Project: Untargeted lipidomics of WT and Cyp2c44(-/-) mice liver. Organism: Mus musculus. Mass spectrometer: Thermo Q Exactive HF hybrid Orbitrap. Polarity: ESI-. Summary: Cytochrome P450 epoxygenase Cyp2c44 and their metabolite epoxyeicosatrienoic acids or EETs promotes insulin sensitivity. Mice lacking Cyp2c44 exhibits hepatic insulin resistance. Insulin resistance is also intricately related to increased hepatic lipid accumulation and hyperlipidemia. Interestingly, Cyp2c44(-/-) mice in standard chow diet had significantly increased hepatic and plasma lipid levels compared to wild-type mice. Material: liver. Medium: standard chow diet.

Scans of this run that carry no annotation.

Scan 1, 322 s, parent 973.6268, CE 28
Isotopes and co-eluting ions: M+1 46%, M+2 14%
mz,intensity
196.0382,98
255.2332,999
256.2363,56
452.2787,826
453.2822,62

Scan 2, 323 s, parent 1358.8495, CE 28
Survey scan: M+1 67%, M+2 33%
mz,intensity
196.0383,70
255.2332,999
256.2359,42
300.9691,80
452.2785,928
453.2840,81

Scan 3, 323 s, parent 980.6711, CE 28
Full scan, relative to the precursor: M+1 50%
mz,intensity
196.0382,97
255.2332,999
256.2365,57
452.2787,834
453.2821,72

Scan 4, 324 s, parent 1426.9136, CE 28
mz,intensity
196.0379,80
255.2332,999
256.2356,44
452.2787,684
453.2807,54
973.6282,176

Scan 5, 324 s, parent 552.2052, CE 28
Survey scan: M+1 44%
mz,intensity
61.9881,67
76.9461,41
78.9587,267
100.9336,40
112.9856,68
141.9600,130
152.9963,373
163.8974,50
179.8911,64
181.9089,42
196.8955,191
205.9313,56
235.9185,53
255.2338,311
300.9769,50
409.2346,44
543.6083,43
552.2058,999

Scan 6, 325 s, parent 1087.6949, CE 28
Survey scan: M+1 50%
mz,intensity
224.0698,97
281.2491,999
282.2523,52
506.3257,587
507.3324,53
566.3466,452
567.3515,43

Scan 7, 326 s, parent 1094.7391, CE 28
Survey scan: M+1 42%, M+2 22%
mz,intensity
78.9588,50
224.0688,155
242.0809,62
255.2330,118
281.2492,985
282.2541,65
288.2932,999
289.2959,67
300.9728,47
452.2794,70
506.3262,651
507.3287,73
513.3697,599
514.3715,75
566.3468,429
567.3481,57
573.3914,457
574.3869,45

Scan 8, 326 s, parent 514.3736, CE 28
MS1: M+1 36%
mz,intensity
59.0141,151
78.9588,70
112.9861,41
224.0698,92
288.2931,583
289.2964,999
325.2757,449
514.3741,704

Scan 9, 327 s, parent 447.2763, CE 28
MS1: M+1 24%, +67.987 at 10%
mz,intensity
57.0348,468
75.9790,483
87.0088,985
99.0452,487
112.9861,491
113.0611,408
127.0403,496
127.0515,451
225.0072,925
294.8025,419
300.9687,999

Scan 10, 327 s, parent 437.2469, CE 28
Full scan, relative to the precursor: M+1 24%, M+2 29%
mz,intensity
78.9586,50
181.0273,78
213.0738,68
255.2332,999
256.2357,70
393.3379,78

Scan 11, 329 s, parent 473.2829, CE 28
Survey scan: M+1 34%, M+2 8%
mz,intensity
56.9985,9
59.0139,18
68.9948,13
87.0087,31
99.0450,12
112.9859,25
143.0704,11
166.8248,11
205.1600,17
289.2457,8
300.9572,11
303.2227,9
473.2834,999

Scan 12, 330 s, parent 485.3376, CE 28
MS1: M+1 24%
mz,intensity
78.9587,42
196.0383,96
288.2932,999
289.2965,72
485.3373,422

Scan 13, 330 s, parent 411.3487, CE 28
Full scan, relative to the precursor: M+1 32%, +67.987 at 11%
mz,intensity
59.0141,555
213.7907,36
353.3054,31
393.3369,29
411.3513,999

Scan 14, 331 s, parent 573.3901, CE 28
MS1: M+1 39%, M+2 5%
mz,intensity
61.9883,164
68.9948,56
87.0090,47
97.0659,40
112.9859,130
213.1027,158
224.0696,75
288.2931,999
300.9470,63
300.9823,61
513.3696,705
514.3723,70
573.3931,138

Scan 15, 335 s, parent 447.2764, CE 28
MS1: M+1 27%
mz,intensity
57.0348,381
59.0140,649
61.9883,620
87.0089,999
94.1306,305
97.0661,427
120.9002,307
127.1473,279
148.0302,307
214.9281,711
214.9493,405
300.9697,700
411.3469,754

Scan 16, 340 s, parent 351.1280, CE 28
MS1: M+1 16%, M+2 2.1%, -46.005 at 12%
mz,intensity
59.0140,33
84.9387,60
99.9261,414
100.9266,25
100.9338,144
115.9210,96
116.9289,540
300.9736,25
333.1164,22
333.2785,34
351.1275,999

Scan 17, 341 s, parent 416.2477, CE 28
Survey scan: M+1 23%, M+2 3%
mz,intensity
57.0349,613
59.0140,570
87.0088,999
140.0127,497
185.0265,322
198.0494,341
331.9125,313
398.2014,293

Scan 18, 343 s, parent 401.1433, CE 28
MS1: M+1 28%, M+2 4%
mz,intensity
84.9386,62
99.9262,999
100.9338,407
115.9211,147
116.9289,557
127.9579,42
383.1341,68
397.1102,46
401.1424,787

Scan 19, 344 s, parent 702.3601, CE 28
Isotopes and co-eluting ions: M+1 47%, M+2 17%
mz,intensity
84.9386,49
99.9262,779
100.9338,297
115.9211,145
116.9289,395
255.2334,74
383.1324,54
401.1433,999
402.1459,115

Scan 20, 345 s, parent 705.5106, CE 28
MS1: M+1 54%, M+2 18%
mz,intensity
257.2277,109
301.2182,999
302.2217,66

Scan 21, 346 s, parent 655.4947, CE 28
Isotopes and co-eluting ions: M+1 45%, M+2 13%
mz,intensity
59.0141,41
257.2279,117
301.2182,999
302.2216,62

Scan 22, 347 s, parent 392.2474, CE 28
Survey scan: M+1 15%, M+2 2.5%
mz,intensity
61.9880,622
78.9584,484
97.0176,386
300.9753,999
333.2610,513

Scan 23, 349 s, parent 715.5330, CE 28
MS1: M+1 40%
mz,intensity
279.2333,999
280.2370,99
715.5345,196

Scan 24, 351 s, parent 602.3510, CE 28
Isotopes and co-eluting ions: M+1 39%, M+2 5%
mz,intensity
61.9882,204
78.9586,81
123.0819,975
140.0123,42
152.9962,179
155.0005,48
196.0383,117
241.0124,66
242.0155,55
243.0166,67
255.2333,999
256.2367,61
283.2646,89
284.2684,189
285.2710,98
286.2751,63
452.2786,451

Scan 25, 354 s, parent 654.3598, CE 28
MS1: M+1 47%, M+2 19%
mz,intensity
99.9262,230
100.9338,108
115.9211,45
116.9289,310
255.2324,45
377.1435,999
378.1460,99

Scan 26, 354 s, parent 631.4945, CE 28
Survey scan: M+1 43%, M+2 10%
mz,intensity
277.2178,999
278.2213,67

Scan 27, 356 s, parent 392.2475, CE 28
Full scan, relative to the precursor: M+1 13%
mz,intensity
60.0008,233
61.9883,999
235.2599,225
249.9940,218
300.9456,247
300.9774,402

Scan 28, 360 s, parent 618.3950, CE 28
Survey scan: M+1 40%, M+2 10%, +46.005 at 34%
mz,intensity
57.9759,114
98.0073,155
113.0183,48
124.0103,600
125.0182,565
140.0052,362
141.0132,242
259.0912,295
275.0863,999
276.0896,49
283.2647,97
303.0817,203
362.1547,45

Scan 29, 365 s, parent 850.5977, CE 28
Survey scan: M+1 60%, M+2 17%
mz,intensity
283.2665,999
284.2704,62
327.2337,569
508.3414,843
509.3450,62
850.6072,130

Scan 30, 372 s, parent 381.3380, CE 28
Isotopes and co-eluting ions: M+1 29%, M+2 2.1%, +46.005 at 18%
mz,intensity
381.2257,10
381.2448,9
381.3387,999
381.4560,7

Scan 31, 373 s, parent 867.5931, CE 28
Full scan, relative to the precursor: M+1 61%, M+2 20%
mz,intensity
130.0335,71
146.0826,321
147.0601,40
217.1196,149
259.1118,44
277.1232,999
279.2332,113
539.3539,181

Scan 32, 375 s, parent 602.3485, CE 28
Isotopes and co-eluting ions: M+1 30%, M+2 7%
mz,intensity
61.9882,999

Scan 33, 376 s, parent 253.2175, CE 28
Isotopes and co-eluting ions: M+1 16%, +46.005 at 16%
mz,intensity
209.1553,8
253.2175,999

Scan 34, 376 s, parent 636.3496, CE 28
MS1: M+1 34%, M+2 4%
mz,intensity
68.9949,133
112.9860,999
283.2646,61

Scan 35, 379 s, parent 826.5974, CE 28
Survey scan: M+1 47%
mz,intensity
224.0695,96
255.2332,45
259.2437,72
283.2647,999
284.2680,63
303.2337,926
304.2372,54
508.3414,850
509.3443,70

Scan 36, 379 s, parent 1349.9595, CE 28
mz,intensity
224.0695,95
259.2431,52
283.2646,999
284.2680,318
303.2334,507
304.2372,185
508.3411,590
509.3450,292
826.5990,332
827.6024,468
828.6000,41

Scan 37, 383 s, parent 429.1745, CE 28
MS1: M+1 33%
mz,intensity
59.0139,45
84.9388,94
87.0088,67
99.0088,44
99.9262,942
100.9339,372
115.9210,149
116.9289,693
154.9444,42
172.9546,76
393.1538,40
411.1628,52
425.1438,56
429.1739,999

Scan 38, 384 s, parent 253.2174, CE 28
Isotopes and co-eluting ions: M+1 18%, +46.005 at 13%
mz,intensity
209.1554,5
253.2176,999

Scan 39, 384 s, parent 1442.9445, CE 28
mz,intensity
196.0383,75
283.2646,919
480.3101,999
481.3137,58

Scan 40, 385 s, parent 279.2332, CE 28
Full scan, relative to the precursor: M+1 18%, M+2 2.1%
mz,intensity
261.2236,6
279.2334,999

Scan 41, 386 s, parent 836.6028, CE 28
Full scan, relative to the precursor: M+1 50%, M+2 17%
mz,intensity
78.9587,55
140.0122,54
196.0383,107
255.2320,61
281.2486,107
283.2648,999
284.2690,74
480.3099,642
481.3121,53

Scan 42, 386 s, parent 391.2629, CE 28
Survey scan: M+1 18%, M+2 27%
mz,intensity
114.0705,705
149.1716,482
183.1882,522
250.8372,487
300.9505,999

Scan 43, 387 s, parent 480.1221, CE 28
mz,intensity
196.0383,91
283.2649,999

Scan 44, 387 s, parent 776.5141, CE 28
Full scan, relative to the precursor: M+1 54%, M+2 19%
mz,intensity
78.9588,16
96.9700,25
122.0013,9
140.0120,10
152.9960,11
185.1548,19
196.0372,14
255.1599,34
255.2333,13
281.2490,49
283.2637,21
300.9708,9
460.2845,15
496.2749,205
497.2771,22
716.4438,9
776.5150,999

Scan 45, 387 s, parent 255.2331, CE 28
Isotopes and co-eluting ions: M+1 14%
mz,intensity
255.1559,7
255.1665,8
255.2000,10
255.2332,999
255.2824,5
255.2946,5

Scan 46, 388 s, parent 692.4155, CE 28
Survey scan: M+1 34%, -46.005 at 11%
mz,intensity
78.9587,72
81.0344,104
99.0454,41
133.0663,127
135.0819,999
140.0120,83
179.0717,163
196.0382,92
197.0823,51
281.2494,100
283.2647,833
284.2683,55
480.3102,75
660.3861,68
692.4155,841

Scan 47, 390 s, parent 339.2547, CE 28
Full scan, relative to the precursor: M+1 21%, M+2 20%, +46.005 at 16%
mz,intensity
59.0140,50
73.0290,125
75.0083,675
98.0011,38
101.0248,819
109.0658,36
281.2491,263
295.2652,266
295.3003,38
311.2604,102
321.2428,36
339.2523,999

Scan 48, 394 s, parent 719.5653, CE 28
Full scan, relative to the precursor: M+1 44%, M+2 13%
mz,intensity
281.2491,999
282.2524,113
719.5662,284

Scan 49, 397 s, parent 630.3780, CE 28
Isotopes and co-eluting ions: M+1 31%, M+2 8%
mz,intensity
61.9882,44
69.0338,41
78.9587,62
123.0820,986
140.0125,41
196.0383,105
283.2648,999
284.2688,53
480.3103,326
630.3780,458

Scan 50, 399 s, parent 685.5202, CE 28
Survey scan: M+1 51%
mz,intensity
59.0140,61
285.2593,154
311.2747,64
329.2495,999
330.2521,82
355.2652,848
356.2699,79

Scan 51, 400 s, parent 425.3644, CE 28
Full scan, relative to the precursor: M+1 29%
mz,intensity
59.0141,22
87.0091,25
139.0405,16
214.2141,20
255.2339,19
321.3164,12
363.3651,178
381.3372,49
407.3548,285
408.3604,31
425.3669,999
